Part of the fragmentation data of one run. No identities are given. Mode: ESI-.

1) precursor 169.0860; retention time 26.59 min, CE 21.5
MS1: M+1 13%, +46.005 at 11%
major [>30%] | 125.096; 169.086
minor [<10%] | 71.048; 71.052; 83.049; 97.065; 125.059; 134.864

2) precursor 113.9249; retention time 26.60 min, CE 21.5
major [>30%] | 68.994; 69.998; 113.925
minor [<10%] | 59.049; 97.930

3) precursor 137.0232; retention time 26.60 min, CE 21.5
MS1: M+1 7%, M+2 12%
major [>30%] | 93.033; 137.023
moderate [10-30%] | 90.079; 108.020; 115.950

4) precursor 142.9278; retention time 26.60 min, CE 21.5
major [>30%] | 113.925

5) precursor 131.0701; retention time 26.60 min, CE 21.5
major [>30%] | 85.064; 87.044; 113.925; 131.070
moderate [10-30%] | 99.924

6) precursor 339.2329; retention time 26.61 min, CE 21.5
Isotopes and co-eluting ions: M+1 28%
major [>30%] | 339.233
minor [<10%] | 163.112

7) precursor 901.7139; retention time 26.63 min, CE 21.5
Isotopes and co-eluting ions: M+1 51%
major [>30%] | 70.622; 70.626
moderate [10-30%] | 63.999; 71.063; 92.224; 201.756; 524.681

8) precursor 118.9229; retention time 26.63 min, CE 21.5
major [>30%] | 118.923
minor [<10%] | 100.924

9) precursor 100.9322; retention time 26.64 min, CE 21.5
major [>30%] | 100.932
minor [<10%] | 66.031

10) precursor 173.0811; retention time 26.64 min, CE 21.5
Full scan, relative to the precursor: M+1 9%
major [>30%] | 111.080; 173.081
moderate [10-30%] | 129.878
minor [<10%] | 59.012; 71.012; 73.028; 74.948; 99.924; 115.919; 127.112; 128.880; 129.054; 129.091; 136.862; 145.084

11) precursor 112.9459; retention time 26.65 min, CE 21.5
major [>30%] | 68.994

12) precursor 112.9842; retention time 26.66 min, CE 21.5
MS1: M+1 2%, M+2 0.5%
major [>30%] | 68.994
minor [<10%] | 112.984

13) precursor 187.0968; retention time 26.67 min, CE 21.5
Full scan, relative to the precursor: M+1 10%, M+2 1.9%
major [>30%] | 125.096; 187.097
moderate [10-30%] | 142.897; 143.898; 158.892; 159.893
minor [<10%] | 99.924; 115.919; 116.927; 125.060; 126.099; 143.070; 143.107; 169.050; 169.086

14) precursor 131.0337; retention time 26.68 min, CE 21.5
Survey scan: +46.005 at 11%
major [>30%] | 69.000
moderate [10-30%] | 87.044; 113.925; 131.034
minor [<10%] | 69.033; 85.064; 99.925

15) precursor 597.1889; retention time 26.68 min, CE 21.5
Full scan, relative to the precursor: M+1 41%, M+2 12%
major [>30%] | 115.919; 158.975
moderate [10-30%] | 100.932; 112.984
minor [<10%] | 152.993; 251.012; 332.289

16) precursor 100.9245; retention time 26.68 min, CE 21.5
major [>30%] | 99.924; 100.925; 100.932
moderate [10-30%] | 100.944
minor [<10%] | 100.966; 101.023

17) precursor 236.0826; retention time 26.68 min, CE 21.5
major [>30%] | 103.919; 176.024; 178.040
moderate [10-30%] | 91.930; 100.945; 123.945; 145.930; 146.937; 174.009; 203.865; 203.941; 204.940; 236.083
minor [<10%] | 87.924; 112.984; 120.917; 135.993; 148.025; 160.886; 228.768; 231.747

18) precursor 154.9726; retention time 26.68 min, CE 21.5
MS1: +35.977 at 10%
major [>30%] | 112.984
moderate [10-30%] | 58.990; 60.986; 68.994
minor [<10%] | 111.044; 111.080; 154.973

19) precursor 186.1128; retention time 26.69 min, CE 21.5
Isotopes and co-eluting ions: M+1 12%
major [>30%] | 125.096; 186.113
moderate [10-30%] | 142.897; 158.892
minor [<10%] | 57.974; 97.914; 99.924; 115.919; 125.060; 127.888; 139.887; 141.904

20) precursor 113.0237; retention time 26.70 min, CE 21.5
major [>30%] | 68.994

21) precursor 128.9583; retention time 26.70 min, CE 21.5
major [>30%] | 71.017; 71.021; 85.028
moderate [10-30%] | 74.928; 99.924; 101.023; 117.898; 126.976

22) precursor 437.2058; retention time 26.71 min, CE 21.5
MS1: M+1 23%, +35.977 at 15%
major [>30%] | 112.984
minor [<10%] | 68.994; 91.907; 429.527

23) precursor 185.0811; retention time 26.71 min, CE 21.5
major [>30%] | 140.899; 141.091; 156.894; 185.081
moderate [10-30%] | 69.878; 125.096; 138.889
minor [<10%] | 91.991; 127.888; 139.888; 141.903

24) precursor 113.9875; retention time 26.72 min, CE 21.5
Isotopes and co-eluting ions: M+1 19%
major [>30%] | 68.994; 69.054; 69.998
moderate [10-30%] | 69.059; 113.988
minor [<10%] | 57.033; 59.049; 97.930

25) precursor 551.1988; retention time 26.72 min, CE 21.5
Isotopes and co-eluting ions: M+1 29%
major [>30%] | 112.984
minor [<10%] | 68.994

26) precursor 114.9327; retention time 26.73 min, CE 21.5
major [>30%] | 68.994; 99.924; 114.933
moderate [10-30%] | 97.930
minor [<10%] | 53.012; 71.012; 71.033; 71.037; 71.049

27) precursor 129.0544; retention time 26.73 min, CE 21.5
major [>30%] | 85.028
moderate [10-30%] | 59.913; 61.987; 101.023

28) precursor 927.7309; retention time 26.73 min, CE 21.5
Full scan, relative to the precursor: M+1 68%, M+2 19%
major [>30%] | 177.090; 206.866; 266.872; 462.468; 484.545; 748.912

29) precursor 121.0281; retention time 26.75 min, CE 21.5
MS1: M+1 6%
major [>30%] | 121.028
minor [<10%] | 70.801; 70.805; 95.617; 97.063

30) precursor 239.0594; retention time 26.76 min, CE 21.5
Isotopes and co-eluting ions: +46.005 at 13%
major [>30%] | 195.139; 223.028
moderate [10-30%] | 69.989; 69.993
minor [<10%] | 69.061; 163.887; 206.899; 206.942

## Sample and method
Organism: Solanum lycopersicum
Instrument: Thermo Q Exactive Plus Orbitrap
Study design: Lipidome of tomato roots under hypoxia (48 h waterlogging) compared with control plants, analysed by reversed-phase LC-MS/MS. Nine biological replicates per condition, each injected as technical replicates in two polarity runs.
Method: C30 reversed phase, negative mode
Strain: Moneymaker
Extract: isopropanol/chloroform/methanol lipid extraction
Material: roots
Treatment: hypoxia (48 h waterlogging)
Dataset: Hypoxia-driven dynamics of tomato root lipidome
